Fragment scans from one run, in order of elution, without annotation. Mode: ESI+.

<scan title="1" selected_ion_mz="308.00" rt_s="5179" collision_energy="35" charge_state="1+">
<mz_array>248.21 267.00 279.69</mz_array>
<intensity_array>165 166 999</intensity_array>
</scan>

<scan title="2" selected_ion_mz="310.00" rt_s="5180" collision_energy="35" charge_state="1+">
<mz_array>288.70</mz_array>
<intensity_array>999</intensity_array>
</scan>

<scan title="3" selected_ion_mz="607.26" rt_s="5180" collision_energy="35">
<mz_array>606.87</mz_array>
<intensity_array>999</intensity_array>
</scan>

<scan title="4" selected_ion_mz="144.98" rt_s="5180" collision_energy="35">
<mz_array>144.52 145.48</mz_array>
<intensity_array>999 30</intensity_array>
</scan>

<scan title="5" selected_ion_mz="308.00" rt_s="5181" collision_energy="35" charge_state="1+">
<mz_array>271.75 280.85 281.79 290.93</mz_array>
<intensity_array>528 243 999 665</intensity_array>
</scan>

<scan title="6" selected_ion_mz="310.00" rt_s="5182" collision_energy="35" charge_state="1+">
<mz_array>267.70 282.89 289.02 291.90</mz_array>
<intensity_array>999 106 862 246</intensity_array>
</scan>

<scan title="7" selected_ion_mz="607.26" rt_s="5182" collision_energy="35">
<mz_array>606.89</mz_array>
<intensity_array>999</intensity_array>
</scan>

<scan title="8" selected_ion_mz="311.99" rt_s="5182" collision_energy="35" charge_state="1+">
<mz_array>269.80 284.86</mz_array>
<intensity_array>504 999</intensity_array>
</scan>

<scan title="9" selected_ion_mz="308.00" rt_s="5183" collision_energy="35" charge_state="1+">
<mz_array>266.73 279.89</mz_array>
<intensity_array>999 855</intensity_array>
</scan>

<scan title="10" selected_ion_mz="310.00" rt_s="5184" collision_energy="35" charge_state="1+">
<mz_array>264.20 281.69 290.92 291.92 292.93 299.91</mz_array>
<intensity_array>176 999 181 299 229 872</intensity_array>
</scan>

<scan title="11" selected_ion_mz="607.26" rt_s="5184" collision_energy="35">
<mz_array>606.90</mz_array>
<intensity_array>999</intensity_array>
</scan>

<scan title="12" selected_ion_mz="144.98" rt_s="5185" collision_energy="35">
<mz_array>144.45 145.43</mz_array>
<intensity_array>999 36</intensity_array>
</scan>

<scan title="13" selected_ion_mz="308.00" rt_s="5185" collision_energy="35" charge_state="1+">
<mz_array>266.71</mz_array>
<intensity_array>999</intensity_array>
</scan>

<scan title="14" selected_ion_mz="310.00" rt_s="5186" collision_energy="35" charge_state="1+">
<mz_array>110.02 268.71 281.71 289.91 291.69</mz_array>
<intensity_array>414 307 186 258 999</intensity_array>
</scan>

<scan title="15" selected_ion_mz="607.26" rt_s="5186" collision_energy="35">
<mz_array>606.93</mz_array>
<intensity_array>999</intensity_array>
</scan>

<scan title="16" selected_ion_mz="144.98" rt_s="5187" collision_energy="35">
<mz_array>144.46</mz_array>
<intensity_array>999</intensity_array>
</scan>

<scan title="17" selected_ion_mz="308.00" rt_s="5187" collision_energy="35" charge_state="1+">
<mz_array>279.87 287.29 288.00 296.92</mz_array>
<intensity_array>999 590 186 348</intensity_array>
</scan>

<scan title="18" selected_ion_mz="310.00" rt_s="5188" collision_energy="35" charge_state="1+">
<mz_array>267.71 268.90 281.69 283.88 289.69</mz_array>
<intensity_array>553 368 999 192 38</intensity_array>
</scan>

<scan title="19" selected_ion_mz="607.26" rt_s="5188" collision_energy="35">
<mz_array>606.85</mz_array>
<intensity_array>999</intensity_array>
</scan>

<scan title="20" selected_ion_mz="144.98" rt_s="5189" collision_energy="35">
<mz_array>144.46 145.44</mz_array>
<intensity_array>999 33</intensity_array>
</scan>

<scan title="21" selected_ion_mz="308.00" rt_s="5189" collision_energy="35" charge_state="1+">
<mz_array>307.54</mz_array>
<intensity_array>999</intensity_array>
</scan>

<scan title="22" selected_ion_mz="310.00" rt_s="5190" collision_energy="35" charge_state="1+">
<mz_array>281.34 291.72 292.80 301.36</mz_array>
<intensity_array>999 508 480 211</intensity_array>
</scan>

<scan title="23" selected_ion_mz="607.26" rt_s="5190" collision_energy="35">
<mz_array>606.89</mz_array>
<intensity_array>999</intensity_array>
</scan>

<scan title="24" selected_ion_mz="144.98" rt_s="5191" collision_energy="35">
<mz_array>144.47 145.44</mz_array>
<intensity_array>999 37</intensity_array>
</scan>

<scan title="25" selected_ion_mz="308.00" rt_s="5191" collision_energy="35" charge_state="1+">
<mz_array>143.88 272.18 279.78 280.78 289.79</mz_array>
<intensity_array>185 198 806 486 999</intensity_array>
</scan>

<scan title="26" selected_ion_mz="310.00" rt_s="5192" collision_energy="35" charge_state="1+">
<mz_array>198.78 231.89 267.88 288.81 292.74</mz_array>
<intensity_array>846 657 671 999 663</intensity_array>
</scan>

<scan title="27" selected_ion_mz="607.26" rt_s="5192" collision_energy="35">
<mz_array>606.91</mz_array>
<intensity_array>999</intensity_array>
</scan>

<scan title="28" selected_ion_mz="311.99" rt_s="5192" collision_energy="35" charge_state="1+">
<mz_array>293.73</mz_array>
<intensity_array>999</intensity_array>
</scan>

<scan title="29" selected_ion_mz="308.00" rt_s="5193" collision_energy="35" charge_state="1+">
<mz_array>279.85 290.11</mz_array>
<intensity_array>999 843</intensity_array>
</scan>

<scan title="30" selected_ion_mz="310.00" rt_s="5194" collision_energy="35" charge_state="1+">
<mz_array>189.79 250.96 265.73 267.24 267.85 268.76 281.78</mz_array>
<intensity_array>357 133 523 160 999 856 615</intensity_array>
</scan>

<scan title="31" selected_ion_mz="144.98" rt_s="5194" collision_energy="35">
<mz_array>144.51 145.45</mz_array>
<intensity_array>999 34</intensity_array>
</scan>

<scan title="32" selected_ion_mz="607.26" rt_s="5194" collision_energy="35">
<mz_array>606.91</mz_array>
<intensity_array>999</intensity_array>
</scan>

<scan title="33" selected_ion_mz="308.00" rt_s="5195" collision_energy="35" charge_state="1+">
<mz_array>266.83 279.72 290.15</mz_array>
<intensity_array>218 999 616</intensity_array>
</scan>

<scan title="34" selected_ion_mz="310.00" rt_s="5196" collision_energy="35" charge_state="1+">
<mz_array>132.98 267.71 268.70 281.69 291.93 299.99</mz_array>
<intensity_array>59 999 422 617 486 260</intensity_array>
</scan>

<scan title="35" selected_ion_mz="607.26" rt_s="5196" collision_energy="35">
<mz_array>606.88</mz_array>
<intensity_array>999</intensity_array>
</scan>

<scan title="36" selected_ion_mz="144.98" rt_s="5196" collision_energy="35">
<mz_array>144.48</mz_array>
<intensity_array>999</intensity_array>
</scan>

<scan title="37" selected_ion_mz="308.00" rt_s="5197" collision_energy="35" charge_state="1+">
<mz_array>266.86 280.35 281.80 286.95 290.76</mz_array>
<intensity_array>450 523 468 663 999</intensity_array>
</scan>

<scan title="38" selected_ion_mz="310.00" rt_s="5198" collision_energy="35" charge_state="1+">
<mz_array>192.84 289.88 292.12</mz_array>
<intensity_array>924 999 911</intensity_array>
</scan>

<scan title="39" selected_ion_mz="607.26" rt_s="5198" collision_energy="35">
<mz_array>606.90</mz_array>
<intensity_array>999</intensity_array>
</scan>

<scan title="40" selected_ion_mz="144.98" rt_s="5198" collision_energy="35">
<mz_array>144.48</mz_array>
<intensity_array>999</intensity_array>
</scan>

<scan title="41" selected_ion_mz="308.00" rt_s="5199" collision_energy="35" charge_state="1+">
<mz_array>265.73 266.71 279.74 290.72 298.95</mz_array>
<intensity_array>548 271 330 868 999</intensity_array>
</scan>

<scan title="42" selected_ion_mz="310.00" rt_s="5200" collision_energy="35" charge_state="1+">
<mz_array>220.90 267.20 281.88 282.79 292.72</mz_array>
<intensity_array>100 610 999 493 335</intensity_array>
</scan>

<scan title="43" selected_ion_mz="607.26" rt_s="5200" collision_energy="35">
<mz_array>606.90</mz_array>
<intensity_array>999</intensity_array>
</scan>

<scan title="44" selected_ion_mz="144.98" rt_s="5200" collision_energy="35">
<mz_array>144.49</mz_array>
<intensity_array>999</intensity_array>
</scan>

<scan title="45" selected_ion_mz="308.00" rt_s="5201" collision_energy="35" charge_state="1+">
<mz_array>266.75 271.98</mz_array>
<intensity_array>999 629</intensity_array>
</scan>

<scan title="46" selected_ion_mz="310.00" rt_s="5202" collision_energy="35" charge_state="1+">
<mz_array>289.81</mz_array>
<intensity_array>999</intensity_array>
</scan>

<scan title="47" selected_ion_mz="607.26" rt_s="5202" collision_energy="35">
<mz_array>606.87</mz_array>
<intensity_array>999</intensity_array>
</scan>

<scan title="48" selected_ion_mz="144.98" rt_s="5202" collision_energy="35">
<mz_array>144.44</mz_array>
<intensity_array>999</intensity_array>
</scan>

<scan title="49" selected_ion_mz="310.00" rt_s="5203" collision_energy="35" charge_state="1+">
<mz_array>282.76</mz_array>
<intensity_array>999</intensity_array>
</scan>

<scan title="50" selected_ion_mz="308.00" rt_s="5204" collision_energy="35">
<mz_array>265.93</mz_array>
<intensity_array>999</intensity_array>
</scan>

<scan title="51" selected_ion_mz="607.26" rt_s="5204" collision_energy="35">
<mz_array>606.87</mz_array>
<intensity_array>999</intensity_array>
</scan>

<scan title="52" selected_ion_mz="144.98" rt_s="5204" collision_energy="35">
<mz_array>144.44</mz_array>
<intensity_array>999</intensity_array>
</scan>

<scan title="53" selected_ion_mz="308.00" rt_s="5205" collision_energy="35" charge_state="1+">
<mz_array>266.27 271.81 281.95 291.08</mz_array>
<intensity_array>999 418 296 648</intensity_array>
</scan>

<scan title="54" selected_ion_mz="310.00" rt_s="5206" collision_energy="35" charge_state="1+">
<mz_array>252.04 268.93 281.69</mz_array>
<intensity_array>267 999 674</intensity_array>
</scan>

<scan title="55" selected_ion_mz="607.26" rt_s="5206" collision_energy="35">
<mz_array>606.85</mz_array>
<intensity_array>999</intensity_array>
</scan>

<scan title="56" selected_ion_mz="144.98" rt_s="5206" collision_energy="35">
<mz_array>144.46 145.47</mz_array>
<intensity_array>999 36</intensity_array>
</scan>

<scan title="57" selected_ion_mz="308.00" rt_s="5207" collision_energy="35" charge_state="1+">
<mz_array>266.77 272.74 280.09</mz_array>
<intensity_array>999 198 873</intensity_array>
</scan>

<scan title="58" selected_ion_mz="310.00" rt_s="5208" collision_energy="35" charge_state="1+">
<mz_array>281.73 283.75 288.91 291.71 293.11</mz_array>
<intensity_array>999 387 197 652 283</intensity_array>
</scan>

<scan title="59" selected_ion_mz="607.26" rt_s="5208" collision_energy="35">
<mz_array>606.85</mz_array>
<intensity_array>999</intensity_array>
</scan>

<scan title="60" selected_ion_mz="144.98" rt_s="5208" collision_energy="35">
<mz_array>144.50</mz_array>
<intensity_array>999</intensity_array>
</scan>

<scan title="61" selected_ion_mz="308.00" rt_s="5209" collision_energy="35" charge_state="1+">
<mz_array>266.71 280.77 288.86 290.69</mz_array>
<intensity_array>83 999 288 688</intensity_array>
</scan>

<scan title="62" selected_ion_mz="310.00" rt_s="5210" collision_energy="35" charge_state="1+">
<mz_array>208.04 282.72 292.75</mz_array>
<intensity_array>987 999 621</intensity_array>
</scan>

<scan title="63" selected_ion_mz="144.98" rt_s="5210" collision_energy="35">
<mz_array>144.45</mz_array>
<intensity_array>999</intensity_array>
</scan>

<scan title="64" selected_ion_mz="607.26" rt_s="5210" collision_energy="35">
<mz_array>606.90</mz_array>
<intensity_array>999</intensity_array>
</scan>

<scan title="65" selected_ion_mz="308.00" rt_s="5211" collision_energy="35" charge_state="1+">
<mz_array>266.71 279.76</mz_array>
<intensity_array>999 229</intensity_array>
</scan>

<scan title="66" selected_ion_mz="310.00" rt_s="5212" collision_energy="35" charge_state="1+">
<mz_array>290.69</mz_array>
<intensity_array>999</intensity_array>
</scan>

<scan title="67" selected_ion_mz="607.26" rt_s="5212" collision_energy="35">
<mz_array>606.83</mz_array>
<intensity_array>999</intensity_array>
</scan>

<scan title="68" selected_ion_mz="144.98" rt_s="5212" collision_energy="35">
<mz_array>144.53 145.45</mz_array>
<intensity_array>999 32</intensity_array>
</scan>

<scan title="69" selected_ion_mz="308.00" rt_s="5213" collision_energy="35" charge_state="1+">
<mz_array>280.71</mz_array>
<intensity_array>999</intensity_array>
</scan>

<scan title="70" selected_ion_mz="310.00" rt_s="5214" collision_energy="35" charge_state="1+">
<mz_array>267.70 281.70 291.25 292.10</mz_array>
<intensity_array>999 858 304 106</intensity_array>
</scan>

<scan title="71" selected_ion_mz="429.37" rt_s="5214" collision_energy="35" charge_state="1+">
<mz_array>428.97</mz_array>
<intensity_array>999</intensity_array>
</scan>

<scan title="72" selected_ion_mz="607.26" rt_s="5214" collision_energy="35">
<mz_array>606.91</mz_array>
<intensity_array>999</intensity_array>
</scan>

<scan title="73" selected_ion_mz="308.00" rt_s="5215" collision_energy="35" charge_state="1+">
<mz_array>247.95 279.81 281.30 287.28</mz_array>
<intensity_array>319 577 627 999</intensity_array>
</scan>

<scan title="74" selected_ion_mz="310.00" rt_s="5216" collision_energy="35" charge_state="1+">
<mz_array>251.82 268.75 272.99 281.82 291.81 293.05 297.12 302.85</mz_array>
<intensity_array>93 999 337 465 895 143 504 989</intensity_array>
</scan>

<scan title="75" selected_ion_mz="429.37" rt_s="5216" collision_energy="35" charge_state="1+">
<mz_array>428.94</mz_array>
<intensity_array>999</intensity_array>
</scan>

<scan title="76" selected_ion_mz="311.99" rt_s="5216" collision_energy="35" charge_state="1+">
<mz_array>269.93 293.73</mz_array>
<intensity_array>280 999</intensity_array>
</scan>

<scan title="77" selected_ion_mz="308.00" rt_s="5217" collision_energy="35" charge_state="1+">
<mz_array>265.77 279.99 290.72 299.18</mz_array>
<intensity_array>999 114 282 704</intensity_array>
</scan>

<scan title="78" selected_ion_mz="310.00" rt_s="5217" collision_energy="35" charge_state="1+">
<mz_array>251.88 263.98 268.84</mz_array>
<intensity_array>668 458 999</intensity_array>
</scan>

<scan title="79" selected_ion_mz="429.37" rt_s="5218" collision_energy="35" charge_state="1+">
<mz_array>428.98</mz_array>
<intensity_array>999</intensity_array>
</scan>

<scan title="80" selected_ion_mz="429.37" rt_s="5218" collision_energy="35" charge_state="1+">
<mz_array>164.58 165.47 205.78 266.60 300.68 371.06 403.05 412.68 421.74 425.88</mz_array>
<intensity_array>517 565 296 229 164 133 394 999 142 482</intensity_array>
</scan>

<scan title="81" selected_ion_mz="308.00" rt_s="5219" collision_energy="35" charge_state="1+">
<mz_array>223.78 254.81 279.27 289.70 290.87</mz_array>
<intensity_array>227 138 397 289 999</intensity_array>
</scan>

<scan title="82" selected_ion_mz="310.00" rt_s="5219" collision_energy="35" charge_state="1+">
<mz_array>281.94 282.85 292.20 292.86</mz_array>
<intensity_array>972 314 999 513</intensity_array>
</scan>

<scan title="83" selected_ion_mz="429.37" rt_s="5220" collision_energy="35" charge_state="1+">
<mz_array>428.98</mz_array>
<intensity_array>999</intensity_array>
</scan>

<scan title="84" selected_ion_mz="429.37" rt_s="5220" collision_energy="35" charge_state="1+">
<mz_array>163.70 164.69 165.64 176.69 389.69 403.06 407.58 410.67 412.75 425.99</mz_array>
<intensity_array>153 999 780 164 223 109 179 190 450 923</intensity_array>
</scan>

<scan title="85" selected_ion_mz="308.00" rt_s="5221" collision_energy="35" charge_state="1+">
<mz_array>265.75 272.89 279.72 287.68</mz_array>
<intensity_array>239 221 999 217</intensity_array>
</scan>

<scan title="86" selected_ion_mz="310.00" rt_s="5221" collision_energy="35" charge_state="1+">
<mz_array>291.70</mz_array>
<intensity_array>999</intensity_array>
</scan>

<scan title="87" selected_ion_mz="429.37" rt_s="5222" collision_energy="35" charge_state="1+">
<mz_array>428.97</mz_array>
<intensity_array>999</intensity_array>
</scan>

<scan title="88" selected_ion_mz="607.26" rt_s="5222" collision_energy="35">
<mz_array>606.88</mz_array>
<intensity_array>999</intensity_array>
</scan>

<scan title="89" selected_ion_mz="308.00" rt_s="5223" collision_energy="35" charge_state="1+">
<mz_array>277.85 287.75</mz_array>
<intensity_array>739 999</intensity_array>
</scan>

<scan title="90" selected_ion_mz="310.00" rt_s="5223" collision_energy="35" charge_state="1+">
<mz_array>267.78 298.17</mz_array>
<intensity_array>999 250</intensity_array>
</scan>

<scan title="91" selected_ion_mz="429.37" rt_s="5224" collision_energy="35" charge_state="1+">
<mz_array>412.03 428.97</mz_array>
<intensity_array>6 999</intensity_array>
</scan>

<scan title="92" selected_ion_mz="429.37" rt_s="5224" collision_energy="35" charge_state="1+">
<mz_array>138.71 164.69 178.69 182.80 188.79 352.57 384.40 389.57 412.66 413.79</mz_array>
<intensity_array>128 262 125 145 99 88 156 161 999 81</intensity_array>
</scan>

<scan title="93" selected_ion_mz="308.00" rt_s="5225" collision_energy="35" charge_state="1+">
<mz_array>266.27 279.83 280.72 291.01</mz_array>
<intensity_array>122 803 358 999</intensity_array>
</scan>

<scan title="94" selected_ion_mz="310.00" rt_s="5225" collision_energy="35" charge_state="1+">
<mz_array>281.74 282.90 286.29 289.09 291.86 292.74</mz_array>
<intensity_array>148 89 282 999 114 545</intensity_array>
</scan>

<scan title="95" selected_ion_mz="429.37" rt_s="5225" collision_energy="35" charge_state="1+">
<mz_array>428.89</mz_array>
<intensity_array>999</intensity_array>
</scan>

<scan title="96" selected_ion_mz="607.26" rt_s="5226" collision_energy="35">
<mz_array>606.93</mz_array>
<intensity_array>999</intensity_array>
</scan>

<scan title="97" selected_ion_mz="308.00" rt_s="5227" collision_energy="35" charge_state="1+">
<mz_array>266.72 279.70</mz_array>
<intensity_array>999 864</intensity_array>
</scan>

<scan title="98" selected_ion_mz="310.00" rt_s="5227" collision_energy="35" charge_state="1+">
<mz_array>293.04</mz_array>
<intensity_array>999</intensity_array>
</scan>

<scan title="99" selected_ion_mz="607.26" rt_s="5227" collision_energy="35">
<mz_array>606.85</mz_array>
<intensity_array>999</intensity_array>
</scan>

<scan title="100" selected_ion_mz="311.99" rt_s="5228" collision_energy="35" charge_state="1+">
<mz_array>283.72</mz_array>
<intensity_array>999</intensity_array>
</scan>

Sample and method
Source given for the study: Solanum lycopersicum
Instrument: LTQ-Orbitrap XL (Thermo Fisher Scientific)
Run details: dev stage: stage 4 fruit; ecotype: Micro-Tom; tissue: fruit
Study: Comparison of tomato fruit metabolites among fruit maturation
